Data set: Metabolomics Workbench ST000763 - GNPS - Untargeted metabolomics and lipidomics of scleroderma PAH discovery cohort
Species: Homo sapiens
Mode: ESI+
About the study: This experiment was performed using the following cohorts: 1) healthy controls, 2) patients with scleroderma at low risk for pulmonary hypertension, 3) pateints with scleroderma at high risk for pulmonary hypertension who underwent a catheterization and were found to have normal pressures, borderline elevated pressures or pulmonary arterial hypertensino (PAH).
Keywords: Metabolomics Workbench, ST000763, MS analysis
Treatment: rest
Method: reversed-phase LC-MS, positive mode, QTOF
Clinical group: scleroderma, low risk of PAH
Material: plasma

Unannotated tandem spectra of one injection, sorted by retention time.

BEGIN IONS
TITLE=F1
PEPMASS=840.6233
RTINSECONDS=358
782.570 100
840.618 25
184.073 12
END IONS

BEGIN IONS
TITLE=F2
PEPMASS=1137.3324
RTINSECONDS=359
1137.338 100
751.572 22
752.575 13
766.534 9
725.555 8
778.541 6
767.546 3
804.548 3
692.492 3
726.566 3
753.592 3
729.527 2
568.507 2
740.578 2
805.553 1
719.468 1
708.461 1
739.572 1
693.488 1
749.066 1
729.597 1
728.522 1
END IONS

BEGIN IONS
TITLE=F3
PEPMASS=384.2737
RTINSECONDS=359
384.272 100
375.266 22
162.948 18
262.252 15
222.017 5
255.121 5
118.920 4
264.271 4
288.931 3
369.271 3
184.070 2
380.167 2
193.087 2
136.931 2
100.116 1
367.271 1
86.095 1
82.069 1
59.051 1
375.290 1
253.158 1
55.060 1
END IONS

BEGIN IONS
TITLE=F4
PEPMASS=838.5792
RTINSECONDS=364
653.552 100
780.558 48
184.075 13
604.536 6
367.317 5
756.550 5
794.545 3
756.574 3
END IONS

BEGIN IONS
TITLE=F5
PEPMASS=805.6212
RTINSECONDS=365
805.619 100
184.074 28
782.565 3
622.486 3
746.476 2
732.562 1
787.621 1
END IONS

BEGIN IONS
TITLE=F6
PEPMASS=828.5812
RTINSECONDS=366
769.478 100
645.485 84
623.504 11
146.982 3
770.571 3
184.074 3
END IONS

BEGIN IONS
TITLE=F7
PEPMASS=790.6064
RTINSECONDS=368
732.555 100
184.074 53
649.519 11
END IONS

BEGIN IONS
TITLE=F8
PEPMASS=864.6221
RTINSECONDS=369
806.570 100
864.623 21
184.073 11
END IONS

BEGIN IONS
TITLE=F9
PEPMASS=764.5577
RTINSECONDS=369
764.547 100
623.504 58
579.536 35
184.074 14
END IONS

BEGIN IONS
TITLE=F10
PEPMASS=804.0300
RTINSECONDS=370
782.568 100
783.572 77
184.074 37
784.573 35
745.473 21
621.487 19
758.567 18
478.332 3
END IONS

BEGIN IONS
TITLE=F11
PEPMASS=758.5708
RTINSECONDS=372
758.566 100
184.072 28
756.150 7
125.000 4
496.340 3
184.858 3
185.064 2
185.168 2
86.098 2
184.967 1
575.503 1
502.329 1
478.330 1
166.063 1
END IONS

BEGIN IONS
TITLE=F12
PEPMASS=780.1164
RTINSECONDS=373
759.569 100
758.567 57
760.575 51
184.073 50
721.481 25
597.484 18
185.076 6
575.508 3
186.075 2
END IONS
